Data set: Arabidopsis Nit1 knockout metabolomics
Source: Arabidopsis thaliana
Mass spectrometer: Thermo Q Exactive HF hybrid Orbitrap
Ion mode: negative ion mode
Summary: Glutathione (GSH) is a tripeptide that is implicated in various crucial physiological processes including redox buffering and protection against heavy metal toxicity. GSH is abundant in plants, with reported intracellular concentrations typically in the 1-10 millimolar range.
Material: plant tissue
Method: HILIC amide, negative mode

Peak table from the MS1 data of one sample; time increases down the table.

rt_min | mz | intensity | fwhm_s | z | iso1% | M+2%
6.68 | 135.029 | 2.8e5 | 2 | - | - | -
6.68 | 108.018 | 2.8e5 | 2 | - | - | -
6.68 | 348.058 | 3.1e6 | 3 | 1 | 13 | -
6.68 | 631.153 | 1.0e6 | 2 | - | - | -
6.68 | 155.865 | 6.2e5 | 4 | - | - | -
6.68 | 540.140 | 4.4e5 | 2 | - | - | -
6.68 | 513.089 | 2.9e5 | 2 | - | - | -
6.68 | 439.198 | 2.8e5 | 2 | - | - | -
6.69 | 571.131 | 4.6e6 | 2 | 1 | 24 | -
6.69 | 100.003 | 4.1e6 | 3 | - | - | -
6.69 | 477.089 | 3.3e6 | 2 | 1 | 25 | -
6.69 | 134.894 | 2.1e6 | 3 | - | - | -
6.69 | 480.119 | 2.0e6 | 2 | - | - | -
6.69 | 255.822 | 1.7e6 | 3 | - | - | -
6.69 | 201.802 | 1.1e6 | 3 | - | - | -
6.69 | 535.146 | 8.9e5 | 3 | 1 | 30 | -
6.69 | 100.932 | 8.2e5 | 6 | - | - | -
6.69 | 499.219 | 7.1e5 | 2 | 1 | 26 | -
6.69 | 231.931 | 6.9e5 | 3 | - | - | -
6.69 | 259.816 | 6.1e5 | 3 | - | - | -
6.69 | 445.904 | 5.2e5 | 2 | - | - | -
6.69 | 453.213 | 4.9e5 | 3 | - | - | -
6.69 | 459.079 | 4.2e5 | 2 | - | - | -
6.69 | 419.110 | 3.6e5 | 3 | - | - | -
6.69 | 567.194 | 3.5e5 | 2 | - | - | -
6.69 | 241.047 | 3.3e5 | 3 | - | - | -
6.69 | 152.001 | 2.8e5 | 2 | - | - | -
6.70 | 193.815 | 4.9e5 | 3 | - | - | -
6.70 | 447.901 | 4.1e5 | 2 | - | - | -
6.71 | 337.104 | 1.9e6 | 2 | 1 | 18 | -
6.71 | 108.901 | 1.5e6 | 1 | - | - | -
6.71 | 110.898 | 1.2e6 | 1 | - | - | -
6.71 | 207.836 | 9.7e5 | 3 | - | - | -
6.71 | 205.839 | 9.6e5 | 3 | - | - | -
6.71 | 358.994 | 4.6e5 | 2 | - | - | -
6.71 | 181.837 | 4.4e5 | 2 | - | - | -
6.71 | 179.840 | 3.6e5 | 2 | - | - | -
6.71 | 301.073 | 3.1e5 | 3 | - | - | -
6.71 | 209.833 | 3.0e5 | 4 | - | - | -
6.71 | 125.872 | 2.9e5 | 3 | - | - | -
6.71 | 257.819 | 1.6e6 | 3 | - | - | -
6.71 | 135.920 | 5.7e5 | 2 | - | - | -
6.71 | 321.092 | 4.6e5 | 2 | - | - | -
6.71 | 214.056 | 2.8e5 | 2 | - | - | -
6.72 | 112.039 | 4.1e5 | 6 | - | - | -
6.73 | 141.066 | 4.5e6 | 2 | 1 | 7 | -
6.73 | 133.050 | 3.5e6 | 3 | 1 | 6 | -
6.73 | 118.930 | 9.2e5 | 1 | - | - | -
6.73 | 219.014 | 8.1e5 | 4 | - | - | -
6.73 | 463.049 | 5.7e5 | 2 | 1 | 24 | -
6.73 | 326.172 | 3.4e5 | 3 | 1 | 17 | -
6.74 | 124.990 | 1.3e6 | 2 | - | - | -
6.75 | 91.002 | 1.8e6 | 12 | - | - | -
6.75 | 203.082 | 1.7e6 | 2 | 1 | 12 | -
6.75 | 287.044 | 8.9e5 | 2 | 1 | 15 | -
6.76 | 327.130 | 3.7e5 | 4 | 1 | 14 | -
6.77 | 248.033 | 4.3e6 | 2 | 1 | 10 | 8
6.77 | 233.078 | 6.2e5 | 3 | 1 | 11 | -
6.77 | 331.995 | 4.1e5 | 2 | 1 | 7 | -
6.77 | 415.956 | 4.1e5 | 2 | - | - | -
6.77 | 143.045 | 3.4e5 | 3 | - | - | -
6.78 | 378.204 | 5.0e5 | 2 | 1 | 22 | -
6.78 | 118.930 | 4.7e5 | 11 | - | - | -
6.79 | 128.931 | 4.7e5 | 6 | - | - | -
6.79 | 453.213 | 3.8e5 | 2 | 1 | 32 | -
6.79 | 499.219 | 3.6e5 | 2 | 1 | 29 | -
6.81 | 343.107 | 6.3e5 | 3 | 1 | 11 | -
6.84 | 61.987 | 1.9e6 | 5 | - | - | -
6.84 | 128.951 | 4.9e5 | 7 | - | - | -
6.86 | 128.953 | 1.1e6 | 5 | - | - | -
6.87 | 339.109 | 4.1e5 | 4 | - | - | -
6.87 | 377.065 | 2.8e5 | 4 | - | - | -
6.87 | 128.985 | 1.4e6 | 6 | - | - | -
6.89 | 214.048 | 3.1e5 | 3 | - | - | -
6.90 | 130.086 | 1.2e6 | 2 | - | - | -
6.90 | 478.088 | 5.7e5 | 3 | - | - | -
6.91 | 128.556 | 2.9e5 | 6 | - | - | -
6.91 | 129.362 | 2.8e5 | 5 | - | - | -
6.93 | 74.220 | 3.9e5 | 7 | - | - | -
6.93 | 886.612 | 3.1e5 | 3 | - | - | -
6.94 | 632.729 | 2.8e6 | 6 | 1 | 10 | 54
6.94 | 716.691 | 1.3e6 | 6 | 1 | 13 | 63
6.94 | 800.653 | 7.1e5 | 6 | 1 | 25 | 73
6.94 | 384.840 | 6.4e5 | 6 | - | - | -
6.94 | 300.878 | 5.7e5 | 6 | - | - | -
6.94 | 552.763 | 5.4e5 | 6 | - | - | -
6.94 | 468.801 | 4.8e5 | 6 | - | - | -
6.94 | 636.725 | 3.2e5 | 6 | - | - | -
6.94 | 884.613 | 3.0e5 | 6 | - | - | -
6.97 | 61.987 | 1.7e6 | 1 | - | - | -
6.98 | 352.104 | 9.2e5 | 3 | 1 | 17 | 3
6.98 | 220.047 | 4.8e5 | 2 | 1 | 7 | 8
7.00 | 133.050 | 4.2e5 | 3 | - | - | -
7.01 | 129.962 | 3.8e5 | 8 | - | - | -
7.03 | 351.157 | 7.1e5 | 4 | 1 | 18 | 3
7.03 | 181.071 | 1.1e6 | 3 | 1 | 6 | 1
7.03 | 145.949 | 4.2e5 | 3 | - | - | -
7.03 | 325.108 | 3.8e5 | 3 | 1 | 13 | -
7.03 | 277.119 | 3.4e5 | 3 | 1 | 15 | -
7.04 | 327.130 | 7.8e5 | 4 | 1 | 12 | 2
